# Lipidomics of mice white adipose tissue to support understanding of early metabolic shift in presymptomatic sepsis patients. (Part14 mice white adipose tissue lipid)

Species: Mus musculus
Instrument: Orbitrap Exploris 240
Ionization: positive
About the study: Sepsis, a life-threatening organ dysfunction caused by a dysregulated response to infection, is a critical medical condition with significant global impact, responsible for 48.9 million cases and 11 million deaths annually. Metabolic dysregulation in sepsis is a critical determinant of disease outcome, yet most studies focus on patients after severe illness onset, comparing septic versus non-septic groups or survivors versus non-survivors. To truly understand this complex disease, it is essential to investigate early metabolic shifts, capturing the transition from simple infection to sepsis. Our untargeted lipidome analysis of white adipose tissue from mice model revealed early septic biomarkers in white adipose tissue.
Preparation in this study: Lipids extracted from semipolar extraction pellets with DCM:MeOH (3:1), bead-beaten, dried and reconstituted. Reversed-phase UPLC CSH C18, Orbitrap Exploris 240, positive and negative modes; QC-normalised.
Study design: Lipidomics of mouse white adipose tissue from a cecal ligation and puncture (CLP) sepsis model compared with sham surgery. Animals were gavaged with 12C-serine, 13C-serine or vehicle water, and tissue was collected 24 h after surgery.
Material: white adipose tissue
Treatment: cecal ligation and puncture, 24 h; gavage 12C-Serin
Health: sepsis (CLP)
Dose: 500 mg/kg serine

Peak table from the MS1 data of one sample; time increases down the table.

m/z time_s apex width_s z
636.556 639 4.4e5 6 -
926.266 640 6.5e5 19 -
1100.357 640 5.4e5 5 -
1102.265 640 4.9e5 11 -
850.251 640 4.0e5 57 -
685.436 641 2.4e6 10 1
1099.360 641 3.6e5 5 -
701.410 642 2.0e6 8 1
554.176 642 2.6e5 34 -
1101.266 642 5.0e5 12 -
694.495 642 3.4e5 6 -
240.096 642 2.5e5 143 -
668.619 642 2.4e5 5 -
794.570 643 6.5e5 11 1
810.602 643 3.4e5 8 -
778.586 643 2.4e5 3 -
744.452 643 2.4e5 4 -
629.196 643 2.3e5 15 -
684.203 643 2.0e5 8 -
999.395 644 6.2e5 3 -
851.252 644 3.1e5 59 -
1073.234 644 2.3e5 4 -
258.098 644 2.0e5 88 -
852.250 644 2.8e5 18 -
966.245 644 2.0e5 3 -
297.082 645 2.0e5 147 -
819.280 645 2.0e5 15 -
537.535 646 4.7e5 10 -
610.625 646 3.4e5 11 1
1040.305 648 4.2e5 9 -
674.536 648 2.3e5 10 1
1042.298 649 4.9e5 7 1
879.247 649 2.1e5 9 -
1012.262 649 5.9e5 8 1
282.905 649 3.2e5 22 -
1041.305 650 4.3e5 7 -
630.457 657 2.9e5 12 -
862.252 659 4.3e5 9 1
1229.987 659 4.2e5 8 1
1040.327 659 3.6e5 12 -
659.478 659 2.5e5 13 -
650.572 660 3.4e5 10 1
1042.334 660 3.0e5 9 1
818.194 660 2.8e5 9 1
817.193 660 2.7e5 8 -
706.579 660 2.3e5 10 -
876.266 660 2.2e5 7 -
635.490 660 2.1e5 7 -
690.603 661 2.6e6 9 1
613.481 661 1.6e6 10 1
660.556 661 7.0e5 8 1
910.218 661 4.0e5 7 1
1104.171 661 3.9e5 12 1
1107.169 661 3.6e5 10 -
591.498 661 3.3e5 7 1
635.474 661 2.8e5 7 -
337.274 661 1.3e6 9 1
599.503 661 1.2e6 9 1
701.466 661 8.3e5 9 1
629.454 661 7.7e5 11 -
648.555 661 6.7e5 9 1
721.594 661 6.5e5 11 1
769.455 661 4.3e5 9 1
864.250 661 3.0e5 11 1
274.274 661 2.5e5 31 -
683.503 661 2.1e5 9 -
203.086 662 3.6e5 11 -
707.484 662 3.4e5 7 -
1041.332 662 2.9e5 8 -
678.549 663 4.2e5 8 1
777.233 663 2.4e5 27 -
675.567 663 2.4e5 11 -
1039.316 663 2.0e5 14 -
720.591 663 1.3e6 11 -
1100.266 663 1.1e6 24 -
1160.232 663 2.4e5 11 1
371.241 663 2.3e5 14 -
1259.013 664 4.4e5 8 -
716.435 664 3.1e5 14 1
236.168 664 2.0e5 13 -
836.616 665 2.8e5 12 -
1041.321 665 2.6e5 7 -
1102.266 665 1.0e6 24 1
1088.249 665 2.4e5 25 -
828.506 665 2.1e5 11 1
878.245 666 8.0e5 10 1
766.536 666 6.1e5 12 1
774.601 667 7.9e5 13 1
1105.262 667 2.1e5 25 -
752.559 669 8.3e5 13 1
776.559 671 9.6e5 13 1
770.569 671 2.2e5 14 -
670.188 672 6.9e5 10 1
972.204 673 2.3e5 9 1
774.253 674 7.9e5 11 1
968.205 674 7.5e5 10 1
1101.266 677 1.0e6 24 -
1072.234 677 6.0e5 23 1
1104.263 677 3.8e5 23 -
1086.249 677 2.3e5 25 1
